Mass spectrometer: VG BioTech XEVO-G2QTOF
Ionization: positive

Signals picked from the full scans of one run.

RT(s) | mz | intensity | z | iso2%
479 | 91.505 | 4.3e2 | - | -
479 | 171.996 | 4.6e2 | - | -
479 | 137.988 | 4.3e2 | - | -
479 | 99.514 | 3.4e2 | - | -
479 | 140.997 | 4.1e2 | - | -
480 | 91.508 | 3.7e2 | - | -
480 | 171.150 | 3.4e2 | - | -
480 | 141.984 | 4.9e2 | - | -
481 | 140.997 | 4.8e2 | - | -
481 | 182.983 | 5.1e2 | - | -
482 | 241.886 | 4.1e2 | - | -
482 | 91.505 | 5.5e2 | - | -
482 | 1041.077 | 4.8e2 | - | -
482 | 169.978 | 5.4e2 | - | -
482 | 140.995 | 3.6e2 | - | -
483 | 89.507 | 8.4e2 | - | -
483 | 171.993 | 3.9e2 | - | -
483 | 141.959 | 7.4e2 | - | -
483 | 156.992 | 3.6e2 | - | -
483 | 1041.576 | 3.4e2 | - | -
483 | 1041.079 | 4.7e2 | 1 | -
483 | 241.884 | 4.4e2 | - | -
484 | 1045.328 | 4.8e2 | - | -
484 | 1041.331 | 6.0e2 | - | -
484 | 1041.568 | 3.7e2 | - | -
485 | 113.965 | 4.4e2 | - | -
485 | 199.988 | 4.3e2 | - | -
485 | 159.963 | 3.3e2 | - | -
485 | 141.985 | 4.7e2 | - | -
485 | 110.522 | 3.8e2 | - | -
485 | 130.007 | 3.5e2 | - | -
486 | 284.911 | 4.8e2 | - | -
486 | 241.887 | 3.4e2 | - | -
486 | 241.883 | 5.5e2 | - | -
486 | 182.963 | 4.7e2 | - | -
486 | 90.509 | 7.6e2 | - | -
486 | 143.959 | 3.7e2 | - | -
487 | 98.512 | 3.9e2 | - | -
487 | 90.502 | 4.7e2 | - | -
487 | 171.150 | 3.6e2 | - | -
487 | 99.513 | 3.4e2 | - | -
487 | 140.996 | 4.4e2 | - | -
487 | 141.983 | 5.9e2 | - | -
488 | 158.004 | 4.4e2 | - | -
488 | 286.312 | 5.0e2 | - | -
488 | 199.990 | 4.0e2 | - | -
488 | 143.960 | 3.4e2 | - | -
488 | 284.915 | 4.1e2 | - | -
489 | 98.512 | 3.5e2 | - | -
489 | 279.097 | 3.3e2 | - | -
489 | 165.984 | 4.1e2 | - | -
489 | 169.978 | 5.2e2 | - | -
489 | 1045.079 | 3.9e2 | - | -
489 | 201.977 | 3.6e2 | - | -
490 | 102.129 | 3.6e2 | - | -
490 | 141.984 | 5.0e2 | - | -
490 | 112.518 | 4.7e2 | - | -
491 | 171.994 | 3.4e2 | - | -
491 | 186.982 | 5.2e2 | - | -
491 | 91.507 | 5.7e2 | - | -
491 | 89.508 | 7.4e2 | - | -
491 | 140.997 | 3.9e2 | - | -
492 | 143.960 | 4.1e2 | - | -
492 | 223.992 | 3.9e2 | - | -
492 | 113.018 | 7.5e2 | - | -
493 | 241.884 | 4.1e2 | - | -
493 | 199.987 | 3.4e2 | - | -
493 | 99.513 | 3.7e2 | - | -
494 | 171.150 | 4.1e2 | - | -
494 | 284.913 | 3.9e2 | - | -
494 | 140.995 | 4.2e2 | - | -
495 | 171.149 | 3.4e2 | - | -
495 | 91.505 | 5.7e2 | - | -
496 | 182.963 | 3.9e2 | - | -
497 | 158.004 | 3.6e2 | - | -
497 | 199.990 | 3.6e2 | - | -
497 | 110.522 | 4.4e2 | - | -
497 | 156.991 | 3.5e2 | - | -
498 | 241.885 | 4.9e2 | - | -
498 | 171.151 | 4.1e2 | - | -
498 | 90.500 | 4.0e2 | - | -
498 | 182.986 | 7.8e2 | - | -
498 | 141.959 | 6.2e2 | - | -
498 | 140.998 | 4.1e2 | - | -
498 | 137.987 | 3.3e2 | - | -
498 | 113.017 | 7.5e2 | - | -
498 | 284.913 | 5.0e2 | - | -
499 | 140.996 | 4.8e2 | - | -
499 | 182.967 | 3.4e2 | - | -
499 | 186.982 | 6.8e2 | - | -
500 | 131.534 | 3.7e2 | - | -
500 | 158.005 | 3.5e2 | - | -
500 | 171.995 | 3.4e2 | - | -
501 | 143.959 | 3.5e2 | - | -
501 | 241.885 | 5.5e2 | - | -
501 | 154.990 | 4.3e2 | - | -
501 | 91.502 | 4.1e2 | - | -
502 | 113.019 | 5.1e2 | - | -
502 | 110.522 | 3.7e2 | - | -
502 | 141.983 | 6.8e2 | - | -
502 | 89.503 | 6.3e2 | - | -
503 | 154.988 | 3.4e2 | - | -
503 | 91.502 | 6.8e2 | - | -
503 | 128.952 | 6.4e2 | - | -
503 | 182.964 | 3.7e2 | - | -
503 | 209.193 | 3.3e2 | - | -
503 | 171.149 | 3.8e2 | - | -
503 | 154.992 | 3.7e2 | - | -
504 | 110.522 | 4.4e2 | - | -
504 | 284.910 | 3.4e2 | - | -
505 | 129.128 | 8.2e2 | - | -
505 | 227.034 | 4.4e2 | - | -
505 | 143.959 | 4.8e2 | - | -
505 | 91.505 | 6.2e2 | - | -
505 | 111.117 | 4.7e2 | - | -
505 | 98.513 | 4.0e2 | - | -
506 | 158.002 | 3.9e2 | - | -
506 | 182.963 | 3.6e2 | - | -
506 | 110.522 | 4.8e2 | - | -
507 | 241.886 | 3.4e2 | - | -
507 | 154.991 | 4.5e2 | - | -
507 | 223.992 | 3.3e2 | - | -
507 | 171.994 | 3.4e2 | - | -
507 | 110.523 | 4.3e2 | - | -
507 | 102.129 | 5.2e2 | - | -
507 | 109.524 | 3.5e2 | - | -
508 | 113.965 | 4.4e2 | - | -
508 | 241.884 | 3.6e2 | - | -
509 | 156.992 | 3.6e2 | - | -
509 | 89.505 | 4.1e2 | - | -
510 | 169.980 | 4.1e2 | - | -
510 | 91.505 | 6.2e2 | - | -
510 | 110.522 | 3.5e2 | - | -
510 | 284.912 | 4.2e2 | - | -
510 | 182.962 | 3.6e2 | - | -
510 | 171.153 | 3.4e2 | - | -
511 | 102.129 | 4.6e2 | - | -
511 | 171.995 | 3.5e2 | - | -
511 | 169.977 | 4.5e2 | - | -
511 | 109.024 | 3.7e2 | - | -
511 | 171.150 | 3.6e2 | - | -
512 | 199.987 | 3.4e2 | - | -
512 | 90.499 | 6.3e2 | - | -
513 | 137.988 | 3.5e2 | - | -
513 | 100.510 | 3.4e2 | - | -
513 | 284.912 | 4.0e2 | - | -
513 | 241.886 | 3.4e2 | - | -
513 | 282.914 | 3.4e2 | - | -
514 | 102.129 | 4.7e2 | - | -
514 | 91.504 | 5.5e2 | - | -
514 | 182.964 | 4.0e2 | - | -
514 | 182.986 | 7.8e2 | - | -
515 | 116.072 | 6.2e2 | - | -
515 | 165.983 | 3.3e2 | - | -
515 | 130.967 | 6.4e2 | - | -
516 | 141.984 | 5.0e2 | - | -
516 | 99.513 | 3.5e2 | - | -
516 | 156.992 | 4.0e2 | - | -
517 | 182.962 | 4.8e2 | - | -
517 | 284.909 | 3.6e2 | - | -
517 | 223.989 | 4.0e2 | - | -
518 | 243.885 | 3.4e2 | - | -
518 | 113.018 | 8.4e2 | - | -
518 | 140.997 | 6.1e2 | - | -
518 | 131.535 | 3.9e2 | - | -
518 | 353.268 | 4.0e2 | - | -
518 | 284.912 | 4.4e2 | - | -
518 | 141.959 | 5.6e2 | - | -
519 | 141.986 | 4.3e2 | - | -
519 | 137.987 | 4.2e2 | - | -
519 | 199.991 | 4.1e2 | - | -
519 | 171.149 | 3.6e2 | - | -
519 | 90.500 | 4.0e2 | - | -
519 | 186.981 | 6.8e2 | - | -
519 | 199.171 | 4.5e2 | - | -
519 | 91.502 | 3.4e2 | - | -
519 | 111.118 | 7.8e2 | - | -
519 | 182.984 | 5.7e2 | - | -
520 | 91.505 | 5.6e2 | - | -
520 | 182.963 | 3.8e2 | - | -
521 | 171.151 | 3.9e2 | - | -
521 | 284.908 | 3.8e2 | - | -
521 | 110.523 | 4.6e2 | - | -
521 | 169.978 | 3.9e2 | - | -
521 | 174.957 | 3.4e2 | - | -
521 | 113.964 | 3.4e2 | - | -
521 | 98.513 | 4.1e2 | - | -
522 | 199.174 | 5.0e2 | - | -
522 | 284.913 | 4.4e2 | - | -
522 | 99.513 | 4.3e2 | - | -
522 | 223.991 | 3.7e2 | - | -
523 | 476.276 | 4.9e2 | - | -
523 | 140.996 | 4.6e2 | - | -
524 | 519.332 | 4.1e2 | - | -
524 | 141.959 | 6.0e2 | - | -
524 | 90.497 | 5.2e2 | - | -
524 | 519.326 | 6.2e2 | - | -
525 | 99.513 | 3.7e2 | - | -
525 | 91.504 | 5.7e2 | - | -
525 | 128.952 | 4.8e2 | - | -
525 | 140.994 | 3.9e2 | - | -
526 | 519.329 | 7.3e2 | - | -
526 | 98.513 | 4.8e2 | - | -
526 | 116.070 | 3.8e2 | - | -
526 | 284.913 | 4.9e2 | - | -
526 | 165.986 | 3.8e2 | - | -
527 | 182.963 | 4.1e2 | - | -
527 | 284.910 | 6.0e2 | - | -
527 | 154.992 | 4.5e2 | - | -
528 | 156.991 | 3.4e2 | - | -
528 | 102.128 | 3.5e2 | - | -
528 | 141.982 | 5.0e2 | - | -
528 | 201.978 | 3.5e2 | - | -
528 | 130.970 | 3.8e2 | - | -
529 | 284.917 | 4.4e2 | - | -
529 | 110.524 | 3.8e2 | - | -
529 | 143.960 | 4.4e2 | - | -
529 | 186.982 | 6.8e2 | - | -
529 | 109.524 | 3.6e2 | - | -
529 | 241.885 | 3.4e2 | - | -
529 | 256.916 | 3.3e2 | - | -
530 | 140.996 | 5.8e2 | - | -
530 | 102.128 | 3.8e2 | - | -
530 | 284.914 | 3.4e2 | - | -
531 | 169.976 | 4.1e2 | - | -
531 | 156.993 | 3.9e2 | - | -
531 | 131.535 | 4.6e2 | - | -
531 | 223.989 | 3.8e2 | - | -
532 | 110.521 | 3.8e2 | - | -
532 | 476.273 | 4.4e2 | - | -
532 | 115.965 | 3.8e2 | - | -
532 | 91.508 | 3.7e2 | - | -
533 | 89.504 | 4.4e2 | - | -
533 | 186.982 | 7.1e2 | - | -
533 | 130.967 | 5.2e2 | - | -
533 | 99.513 | 3.3e2 | - | -
533 | 89.507 | 7.3e2 | - | -
534 | 110.524 | 3.4e2 | - | -
534 | 98.512 | 4.0e2 | - | -
535 | 91.505 | 6.9e2 | - | -
535 | 284.912 | 3.8e2 | - | -
535 | 171.149 | 3.4e2 | - | -
535 | 182.964 | 3.6e2 | - | -
536 | 452.238 | 5.4e2 | - | -
536 | 91.502 | 4.5e2 | - | -
536 | 412.214 | 4.1e2 | - | -
536 | 288.131 | 3.5e2 | - | -
536 | 223.990 | 4.1e2 | - | -
536 | 458.266 | 4.1e2 | - | -
537 | 169.978 | 3.7e2 | - | -
537 | 240.099 | 5.3e2 | - | -
537 | 99.511 | 3.4e2 | - | -
537 | 143.958 | 3.6e2 | - | -
537 | 186.983 | 7.1e2 | - | -
537 | 91.508 | 3.5e2 | - | -
537 | 89.508 | 7.4e2 | - | -
537 | 114.018 | 3.4e2 | - | -
537 | 286.128 | 4.3e2 | - | -
537 | 99.514 | 3.6e2 | - | -
538 | 412.212 | 7.9e2 | - | -
538 | 184.075 | 3.4e2 | - | -
538 | 128.952 | 5.5e2 | - | -
538 | 110.524 | 3.5e2 | - | -
538 | 140.998 | 5.5e2 | - | -
538 | 287.123 | 4.1e2 | - | -
538 | 102.130 | 4.1e2 | - | -
538 | 156.992 | 3.6e2 | - | -
538 | 169.980 | 3.6e2 | - | -
539 | 520.328 | 7.3e2 | 1 | -
539 | 476.284 | 5.8e2 | 1 | -
539 | 518.278 | 5.2e2 | - | -
540 | 154.992 | 3.4e2 | - | -
540 | 240.104 | 4.1e2 | - | -
540 | 90.497 | 3.4e2 | - | -
540 | 182.987 | 8.2e2 | - | -
540 | 141.957 | 4.4e2 | - | -
540 | 98.514 | 3.4e2 | - | -
540 | 492.264 | 5.6e2 | - | -
540 | 169.978 | 4.6e2 | - | -
541 | 284.911 | 3.9e2 | - | -
541 | 492.272 | 3.7e2 | - | -
541 | 154.992 | 3.3e2 | - | -
541 | 131.535 | 3.9e2 | - | -
541 | 110.521 | 4.2e2 | - | -
542 | 140.999 | 5.4e2 | - | -
542 | 241.887 | 4.6e2 | - | -
542 | 128.953 | 3.4e2 | - | -
542 | 160.985 | 3.4e2 | - | -
542 | 284.912 | 4.8e2 | 1 | -
543 | 182.985 | 6.0e2 | - | -
543 | 140.996 | 5.6e2 | - | -
543 | 91.499 | 4.9e2 | - | -
543 | 131.533 | 3.6e2 | - | -
543 | 243.884 | 3.5e2 | - | -
544 | 156.992 | 4.0e2 | - | -
544 | 99.513 | 4.3e2 | - | -
544 | 165.986 | 3.4e2 | - | -
544 | 109.523 | 3.3e2 | - | -
544 | 130.968 | 4.8e2 | - | -
545 | 131.535 | 4.7e2 | - | -
545 | 128.954 | 4.0e2 | - | -
545 | 143.961 | 4.1e2 | - | -
545 | 169.978 | 3.6e2 | - | -
545 | 518.327 | 6.2e2 | - | -
546 | 110.522 | 4.9e2 | - | -
546 | 102.129 | 5.2e2 | - | -
546 | 223.991 | 4.3e2 | - | -
546 | 89.508 | 5.8e2 | - | -
547 | 128.950 | 4.3e2 | - | -
547 | 182.986 | 6.6e2 | - | -
547 | 182.967 | 3.8e2 | - | -
547 | 102.129 | 3.4e2 | - | -
548 | 243.886 | 3.6e2 | - | -
548 | 115.966 | 3.4e2 | - | -
548 | 140.999 | 3.4e2 | - | -
548 | 102.130 | 3.5e2 | - | -
548 | 256.917 | 3.4e2 | - | -
548 | 182.963 | 3.9e2 | - | -
548 | 114.018 | 3.4e2 | - | -
549 | 91.507 | 4.3e2 | - | -
549 | 113.964 | 3.5e2 | - | -
550 | 182.965 | 3.6e2 | - | -
550 | 110.523 | 5.1e2 | - | -
550 | 91.508 | 3.7e2 | - | -
550 | 102.130 | 6.8e2 | - | -
551 | 182.986 | 5.1e2 | - | -
551 | 99.513 | 4.3e2 | - | -
551 | 223.991 | 3.5e2 | - | -
551 | 90.500 | 5.3e2 | - | -
551 | 89.506 | 7.8e2 | - | -
551 | 243.885 | 3.9e2 | - | -
551 | 98.513 | 3.7e2 | - | -
552 | 182.964 | 4.3e2 | - | -
553 | 182.988 | 3.8e2 | - | -
553 | 456.686 | 4.5e2 | - | -
553 | 116.072 | 6.4e2 | - | -
554 | 102.130 | 4.4e2 | - | -
554 | 113.020 | 6.4e2 | - | -
554 | 140.998 | 3.8e2 | - | -
554 | 143.959 | 4.0e2 | - | -
554 | 243.886 | 4.0e2 | - | -
555 | 171.150 | 3.5e2 | - | -
555 | 110.522 | 4.1e2 | - | -
555 | 186.980 | 6.3e2 | - | -
555 | 141.961 | 6.0e2 | - | -
555 | 102.128 | 5.8e2 | - | -
555 | 114.016 | 3.8e2 | - | -
555 | 91.504 | 7.0e2 | - | -
555 | 223.991 | 5.8e2 | - | -
556 | 131.535 | 3.9e2 | - | -
556 | 165.984 | 3.4e2 | - | -
556 | 154.991 | 4.4e2 | - | -
556 | 113.965 | 3.5e2 | - | -
557 | 102.129 | 5.8e2 | - | -
557 | 130.967 | 4.3e2 | - | -
558 | 156.992 | 3.6e2 | - | -
558 | 182.986 | 5.5e2 | - | -
559 | 142.990 | 3.4e2 | - | -
559 | 102.128 | 4.6e2 | - | -
559 | 156.991 | 3.6e2 | - | -
559 | 89.507 | 6.9e2 | - | -
559 | 182.964 | 3.9e2 | - | -
560 | 182.960 | 4.0e2 | - | -
560 | 116.072 | 6.2e2 | - | -
560 | 186.960 | 5.9e2 | - | -
560 | 99.511 | 3.9e2 | - | -
560 | 131.533 | 3.8e2 | - | -
560 | 114.017 | 3.3e2 | - | -
560 | 241.884 | 3.3e2 | - | -
560 | 141.959 | 3.7e2 | - | -
560 | 186.981 | 6.6e2 | - | -
560 | 284.912 | 7.3e2 | - | -
561 | 182.964 | 4.0e2 | - | -
561 | 284.916 | 3.6e2 | - | -
562 | 130.968 | 4.5e2 | - | -
563 | 337.275 | 3.5e2 | - | -
563 | 141.962 | 4.0e2 | - | -
563 | 479.299 | 4.0e2 | - | -
563 | 186.982 | 7.8e2 | - | -
564 | 182.985 | 4.5e2 | - | -
564 | 243.886 | 3.4e2 | - | -
564 | 521.342 | 5.6e2 | - | -
564 | 131.535 | 4.1e2 | - | -
564 | 186.957 | 8.0e2 | - | -
564 | 223.989 | 5.2e2 | - | -
564 | 143.960 | 4.1e2 | - | -
565 | 397.382 | 3.5e2 | - | -
565 | 201.205 | 4.0e2 | - | -
566 | 182.983 | 3.5e2 | - | -
566 | 521.336 | 4.1e2 | - | -
566 | 256.916 | 3.3e2 | - | -
567 | 156.994 | 4.2e2 | - | -
567 | 182.964 | 4.3e2 | - | -
567 | 141.960 | 5.7e2 | - | -
567 | 241.883 | 3.6e2 | - | -
568 | 223.985 | 3.5e2 | - | -
568 | 182.960 | 3.4e2 | - | -
568 | 130.967 | 3.5e2 | - | -
568 | 91.502 | 8.3e2 | - | -
568 | 186.959 | 5.7e2 | - | -
